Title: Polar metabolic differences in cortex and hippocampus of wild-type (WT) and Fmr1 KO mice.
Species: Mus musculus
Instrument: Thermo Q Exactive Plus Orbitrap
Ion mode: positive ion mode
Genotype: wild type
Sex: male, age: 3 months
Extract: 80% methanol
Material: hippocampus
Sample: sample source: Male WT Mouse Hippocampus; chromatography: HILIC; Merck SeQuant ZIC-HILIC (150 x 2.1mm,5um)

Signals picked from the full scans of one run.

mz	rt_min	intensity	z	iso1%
859.532	1.39	1.2e6	1	54
885.547	1.39	1.2e6	1	47
887.563	1.41	2.4e6	1	53
876.559	1.41	1.5e6	1	55
663.453	1.43	3.0e7	1	46
485.289	1.43	2.5e7	1	31
502.316	1.43	1.7e7	1	32
627.534	1.43	1.1e7	1	43
680.479	1.43	7.0e6	1	46
904.590	1.43	3.6e6	1	56
133.101	1.43	2.9e6	1	10
337.201	1.43	2.3e6	1	20
788.543	1.43	2.0e6	1	46
73.717	1.43	1.6e6	-	-
91.055	1.43	1.5e6	1	7
189.112	1.43	1.3e6	-	-
353.195	1.46	8.3e6	1	21
501.285	1.46	2.7e6	1	29
518.311	1.46	2.4e6	1	32
812.543	1.46	2.1e6	1	46
762.528	1.46	1.8e6	1	48
147.080	1.46	1.7e6	1	12
149.096	1.46	1.2e6	-	-
782.569	1.48	8.8e6	1	46
806.569	1.48	5.0e6	1	52
808.585	1.48	3.4e6	1	49
499.269	1.48	2.2e6	1	30
312.326	1.51	2.0e6	1	23
834.599	1.51	1.3e6	1	54
760.584	1.53	2.2e7	1	46
810.600	1.53	5.1e6	1	49
732.553	1.53	3.9e6	1	40
786.600	1.53	2.0e6	1	57
790.559	1.53	1.9e6	1	44
298.310	1.53	1.9e6	1	19
758.569	1.53	1.8e6	1	50
706.537	1.53	1.7e6	1	40
84.509	1.55	1.2e6	-	-
393.285	1.60	7.7e6	1	22
376.259	1.60	5.8e6	1	21
155.154	1.60	1.3e6	-	-
768.553	1.60	1.2e6	-	-
157.079	1.60	1.1e6	-	-
284.295	1.62	1.9e6	1	21
240.232	1.62	1.6e6	1	15
508.545	1.62	1.2e6	1	39
524.371	1.67	2.7e6	1	32
272.258	1.67	2.0e6	1	18
288.199	1.67	1.3e6	1	19
522.355	1.69	3.1e6	1	28
919.492	1.69	1.3e6	2	113
258.242	1.72	2.6e7	1	16
570.282	1.72	1.5e6	1	35
228.232	1.74	2.6e6	1	16
144.982	1.76	1.4e6	-	-
544.339	1.76	1.2e6	1	32
496.339	1.79	1.8e7	1	25
734.569	1.79	1.7e7	1	44
292.202	1.79	3.1e6	1	16
183.078	1.79	2.5e6	1	9
361.273	1.79	1.7e6	1	24
370.258	1.79	1.7e6	1	23
184.073	1.79	1.6e6	-	-
98.985	1.79	1.4e6	-	-
583.324	1.79	1.3e6	1	33
255.159	1.81	5.8e6	1	16
272.185	1.81	1.6e6	1	13
200.201	1.81	1.3e6	-	-
113.060	1.83	2.1e6	1	8
195.138	1.83	1.5e6	1	15
335.221	1.83	1.2e6	1	22
731.605	1.86	5.1e6	1	44
233.117	1.86	4.0e6	1	17
251.128	1.86	3.3e6	1	16
109.101	1.86	1.5e6	-	-
123.081	1.88	7.1e6	1	10
762.596	1.88	4.6e6	1	37
288.253	1.88	3.7e6	1	17
788.615	1.88	3.6e6	1	54
97.065	1.88	3.0e6	1	7
111.081	1.88	1.9e6	-	-
736.575	1.88	1.9e6	1	18
121.101	1.88	1.8e6	-	-
99.044	1.88	1.4e6	-	-
137.096	1.88	1.2e6	1	15
141.091	1.88	1.2e6	-	-
139.112	1.88	1.2e6	-	-
290.269	1.91	3.4e7	1	17
95.086	1.91	1.7e6	1	8
115.076	1.91	1.6e6	-	-
169.086	1.91	1.4e6	-	-
388.254	1.95	1.1e6	1	20
274.274	1.98	1.5e6	1	18
226.180	2.00	1.6e7	1	15
244.190	2.00	5.1e6	1	15
198.185	2.00	1.4e6	-	-
156.138	2.02	1.5e6	1	10
344.227	2.02	1.4e6	-	-
144.982	2.05	3.1e6	-	-
283.175	2.05	1.9e6	-	-
212.164	2.05	1.5e6	-	-
300.201	2.05	1.5e6	-	-
229.191	2.05	1.2e6	-	-
657.234	2.07	2.1e7	1	28
275.142	2.07	5.5e6	1	15
239.149	2.07	4.0e6	1	13
198.149	2.07	3.2e6	1	12
548.540	2.07	3.0e6	1	36
566.550	2.07	1.9e6	1	35
73.026	2.07	1.2e6	-	-
304.167	2.07	1.1e6	-	-
287.141	2.07	1.1e6	-	-
366.139	2.09	1.2e7	1	15
274.092	2.09	7.9e6	1	12
292.102	2.09	3.2e6	1	12
948.329	2.09	1.4e6	1	38
260.185	2.17	1.1e6	-	-
201.160	2.21	1.4e6	-	-
195.123	2.24	3.8e6	1	10
144.982	2.24	2.4e6	-	-
114.092	2.33	1.0e7	1	7
118.086	2.41	3.7e6	-	-
151.096	2.41	2.7e6	-	-
144.982	2.43	1.7e6	-	-
83.061	2.45	2.4e6	1	5
155.154	2.48	1.4e6	1	10
151.096	2.50	3.1e6	1	7
151.096	2.60	3.3e6	-	-
88.076	2.67	2.2e6	-	-
206.139	2.70	5.6e6	1	10
298.097	2.70	1.7e6	1	14
127.050	2.72	2.2e6	1	7
123.055	2.84	3.8e8	-	-
80.050	2.84	2.6e6	-	-
158.096	2.86	2.2e6	1	13
88.076	2.86	2.2e6	-	-
215.154	2.86	1.1e6	-	-
123.049	2.98	1.7e6	-	-
104.107	3.01	1.3e6	-	-
123.051	3.03	6.2e6	-	-
123.059	3.03	5.2e6	1	15
74.097	3.03	3.1e6	-	-
123.069	3.03	1.5e6	-	-
79.022	3.03	1.2e6	-	-
80.050	3.06	4.3e6	1	8
123.055	3.08	6.2e8	1	7
96.045	3.08	1.2e6	-	-
124.052	3.10	4.9e6	-	-
155.154	3.13	8.3e6	-	-
171.149	3.13	5.6e6	-	-
246.170	3.13	5.3e6	1	13
215.154	3.13	5.2e6	-	-
158.096	3.13	4.8e6	-	-
530.529	3.13	3.3e6	1	46
111.092	3.13	2.4e6	-	-
157.079	3.13	2.4e6	1	7
264.268	3.13	2.2e6	-	-
144.982	3.13	2.0e6	-	-
86.097	3.13	1.5e6	-	-
185.111	3.13	1.3e6	1	11
202.180	3.13	1.3e6	-	-
104.107	3.13	1.2e6	-	-
80.050	3.18	3.5e6	-	-
153.066	3.18	2.0e6	-	-
113.108	3.20	1.3e6	-	-
250.093	3.22	4.5e6	1	10
284.331	3.25	1.3e6	-	-
88.076	3.30	2.7e6	-	-
530.529	3.30	2.4e6	1	41
148.043	3.30	1.6e6	1	7
148.043	3.39	1.6e6	-	-
158.096	3.44	3.0e6	1	9
144.982	3.54	3.8e6	1	4
171.149	3.56	1.1e7	1	10
530.529	3.56	3.8e6	1	41
74.097	3.56	2.8e6	-	-
264.268	3.56	1.8e6	1	22
548.540	3.56	1.2e6	1	41
88.076	3.58	2.7e6	-	-
134.081	3.58	2.2e6	1	6
116.071	3.58	1.6e6	-	-
150.112	3.58	1.6e6	-	-
106.087	3.58	1.4e6	-	-
230.248	3.66	1.6e6	1	17
144.982	3.68	2.6e6	-	-
113.108	3.68	1.3e6	-	-
146.980	3.68	1.1e6	-	-
86.097	3.80	1.4e6	1	6
232.154	3.82	2.6e7	1	12
530.529	3.82	4.7e6	1	39
155.154	3.82	3.3e6	1	9
215.154	3.82	2.8e6	1	12
157.079	3.82	2.4e6	-	-
264.268	3.82	2.1e6	1	21
113.107	3.82	1.4e6	-	-
111.092	3.82	1.3e6	-	-
185.111	3.82	1.2e6	1	14
146.980	3.85	3.6e6	-	-
271.074	3.85	3.4e6	1	13
199.180	3.85	1.6e6	-	-
